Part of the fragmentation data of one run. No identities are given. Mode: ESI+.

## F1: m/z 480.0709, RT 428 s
Product m/z	I
221.120	0.06
366.197	0.07
429.421	0.06
431.126	0.06
444.087	0.16
445.089	0.07
446.078	0.11
447.730	0.08
448.119	1.00
450.129	0.26
452.127	0.07
453.137	0.07
462.030	0.07
464.867	0.06
477.236	0.06
477.314	0.08
478.034	0.08
478.128	0.08
478.238	0.06
478.289	0.07
478.327	0.07
480.064	0.59

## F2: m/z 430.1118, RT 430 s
Product m/z	I
95.124	0.05
170.154	0.15
174.113	0.05
226.950	0.11
356.150	0.42
357.159	0.12
358.149	0.17
359.153	0.09
360.149	0.07
360.196	0.05
391.906	0.05
392.129	0.46
393.133	0.21
394.125	0.74
395.130	0.17
396.125	0.31
397.133	0.06
398.122	0.10
400.119	0.05
410.119	0.06
428.108	1.00
428.435	0.05

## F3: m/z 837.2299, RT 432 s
Product m/z	I
135.050	0.04
226.953	0.06
320.177	0.04
356.153	0.45
357.154	0.14
358.150	0.21
360.139	0.05
390.096	0.04
392.130	0.21
393.141	0.05
394.125	0.27
395.131	0.12
396.124	0.09
426.061	0.05
428.106	0.49
429.111	0.29
430.103	1.00
431.105	0.23
432.100	0.44
433.103	0.17
434.097	0.10
435.127	0.04

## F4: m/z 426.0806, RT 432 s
Product m/z	I
121.060	0.16
157.039	0.15
221.140	0.12
242.129	0.12
282.351	0.10
288.921	0.15
299.185	0.10
309.063	0.11
335.154	0.11
356.151	0.39
358.144	0.21
367.199	0.11
388.100	0.27
389.100	0.16
390.094	0.40
391.098	0.11
392.129	1.00
393.135	0.26
394.122	0.24
408.120	0.26
410.115	0.16
424.075	0.24

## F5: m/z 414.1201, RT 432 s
Product m/z	I
63.052	0.10
95.083	0.08
109.100	0.07
160.087	0.07
162.083	0.07
196.166	0.09
197.081	0.09
199.033	0.07
203.100	0.07
239.165	0.09
257.181	0.11
271.193	0.07
328.213	0.07
337.205	0.08
359.705	0.09
374.145	0.23
375.189	0.10
376.136	0.14
384.175	0.08
410.121	0.10
411.117	0.60
412.115	1.00

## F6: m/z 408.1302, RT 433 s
Product m/z	I
334.171	0.04
370.148	0.32
371.151	0.07
372.145	0.37
373.150	0.07
374.143	0.11
405.093	0.03
406.125	1.00

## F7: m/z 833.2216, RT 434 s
Product m/z	I
226.953	0.10
335.191	0.09
356.149	0.15
357.153	0.11
358.153	0.18
359.161	0.13
388.096	0.11
390.099	0.24
391.104	0.09
392.094	0.12
392.136	0.22
394.126	0.24
424.077	0.35
426.076	0.54
428.105	1.00
429.109	0.23
430.099	0.76
431.104	0.21
432.101	0.38
740.354	0.09
800.163	0.10
808.008	0.10

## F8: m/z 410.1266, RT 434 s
Product m/z	I
142.872	0.05
160.090	0.10
162.085	0.06
196.067	0.05
200.061	0.06
205.051	0.06
205.110	0.06
231.115	0.06
292.163	0.06
334.170	0.07
336.169	0.05
370.143	0.06
371.158	0.07
372.107	0.09
372.143	0.43
373.144	0.11
374.137	0.17
407.089	0.11
407.126	0.16
408.084	0.23
408.120	1.00
408.220	0.06

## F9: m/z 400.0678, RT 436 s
Product m/z	I
87.120	0.20
91.061	0.17
91.874	0.15
139.034	0.32
152.005	0.17
192.040	0.19
194.050	0.28
196.065	0.46
199.154	0.16
215.033	0.16
224.020	0.16
236.070	0.16
240.077	0.17
271.099	0.34
307.080	0.37
324.108	0.37
360.082	0.32
366.117	1.00
367.116	0.31
368.105	0.22
397.291	0.17
398.064	0.28

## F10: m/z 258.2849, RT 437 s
Product m/z	I
47.048	0.32
101.059	0.37
143.114	0.42
155.103	0.30
157.107	0.33
159.132	0.30
170.131	0.34
173.924	0.32
181.166	0.29
181.962	0.32
195.141	0.42
198.941	0.28
202.986	0.28
205.064	0.31
209.014	0.33
216.204	0.37
223.142	0.30
225.180	0.37
227.870	0.30
238.215	0.36
255.969	0.36
256.265	1.00

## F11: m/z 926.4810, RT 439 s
Product m/z	I
97.106	0.15
152.140	0.15
174.092	0.18
189.048	0.14
202.086	0.15
212.028	0.16
307.033	0.16
318.227	0.15
378.181	0.17
404.110	0.18
451.159	0.14
477.210	0.20
484.079	0.24
504.225	0.19
509.239	0.15
738.276	0.15
740.265	0.18
794.362	0.15
878.369	0.15
908.458	0.16
922.015	1.00
923.016	0.36

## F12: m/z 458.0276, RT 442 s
Product m/z	I
127.034	0.07
156.054	0.11
165.043	0.07
194.034	0.07
201.170	0.07
285.231	0.07
304.045	0.08
317.092	0.08
388.094	0.11
389.145	0.08
412.859	0.09
420.041	0.44
421.046	0.13
422.039	1.00
423.041	0.22
424.034	0.41
424.075	0.33
425.043	0.12
425.087	0.10
426.020	0.14
426.066	0.15
456.136	0.08

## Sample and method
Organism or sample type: Cyanobacteria
Instrument: maXis
Preparation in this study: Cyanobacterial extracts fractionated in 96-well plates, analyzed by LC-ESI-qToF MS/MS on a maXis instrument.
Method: LC-ESI-qToF MS/MS, maXis
Study: Cyanobacteria
Accession: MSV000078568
